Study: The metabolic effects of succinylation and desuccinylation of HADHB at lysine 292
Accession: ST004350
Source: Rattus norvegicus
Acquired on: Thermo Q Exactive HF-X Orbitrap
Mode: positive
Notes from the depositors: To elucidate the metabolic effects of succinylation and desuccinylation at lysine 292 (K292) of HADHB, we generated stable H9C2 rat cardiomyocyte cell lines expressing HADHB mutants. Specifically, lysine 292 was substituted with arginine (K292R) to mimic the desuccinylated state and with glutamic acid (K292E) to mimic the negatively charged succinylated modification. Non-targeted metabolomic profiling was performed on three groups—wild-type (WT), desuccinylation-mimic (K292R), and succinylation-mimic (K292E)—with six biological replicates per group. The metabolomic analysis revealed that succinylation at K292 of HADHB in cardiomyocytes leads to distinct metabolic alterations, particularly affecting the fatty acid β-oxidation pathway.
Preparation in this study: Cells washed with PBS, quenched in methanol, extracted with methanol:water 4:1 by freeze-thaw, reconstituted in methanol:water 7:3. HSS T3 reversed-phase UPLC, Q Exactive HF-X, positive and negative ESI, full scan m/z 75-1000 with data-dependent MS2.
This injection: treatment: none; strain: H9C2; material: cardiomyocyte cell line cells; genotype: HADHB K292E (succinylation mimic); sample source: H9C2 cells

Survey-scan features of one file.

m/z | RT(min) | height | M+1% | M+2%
110.0297 | 9.35 | 2.6e6 | - | -
126.0219 | 9.35 | 1.1e6 | - | -
106.0656 | 9.35 | 8.4e5 | - | -
143.0400 | 9.36 | 2.0e6 | - | -
110.0341 | 9.36 | 1.3e6 | - | -
281.0224 | 9.36 | 1.1e6 | - | -
163.0472 | 9.36 | 6.9e5 | - | -
186.0240 | 9.37 | 7.5e5 | - | -
88.1127 | 9.37 | 7.0e5 | - | -
77.9993 | 9.38 | 1.9e6 | - | -
135.0441 | 9.38 | 8.4e5 | - | -
234.9437 | 9.38 | 6.9e5 | - | -
221.0105 | 9.38 | 6.4e5 | - | -
110.0136 | 9.40 | 1.4e6 | - | -
89.0683 | 9.40 | 7.6e5 | - | -
128.1072 | 9.40 | 7.2e5 | - | -
83.0669 | 9.41 | 6.9e5 | - | -
127.0449 | 9.41 | 5.9e5 | - | -
102.5359 | 9.42 | 2.8e6 | - | -
191.9626 | 9.42 | 5.9e5 | - | -
508.0044 | 9.45 | 7.3e5 | - | -
277.9709 | 9.45 | 6.7e5 | - | -
214.0029 | 9.46 | 7.2e5 | - | -
339.3446 | 9.47 | 6.8e5 | - | -
97.5343 | 9.47 | 6.8e5 | - | -
144.0809 | 9.47 | 6.0e5 | - | -
149.0595 | 9.50 | 6.4e5 | - | -
110.0330 | 9.50 | 6.2e5 | - | -
127.1233 | 9.51 | 7.9e5 | - | -
594.1588 | 9.52 | 6.0e5 | - | -
149.0307 | 9.53 | 7.2e5 | - | -
142.0262 | 9.55 | 6.3e5 | - | -
150.0202 | 9.56 | 6.8e5 | - | -
85.0508 | 9.56 | 6.7e5 | - | -
163.1240 | 9.58 | 6.4e5 | - | -
209.0088 | 9.60 | 9.6e5 | - | -
110.0292 | 9.60 | 9.4e5 | - | -
237.9783 | 9.60 | 6.6e5 | - | -
106.0656 | 9.61 | 6.6e5 | - | -
297.0826 | 9.61 | 6.6e5 | - | -
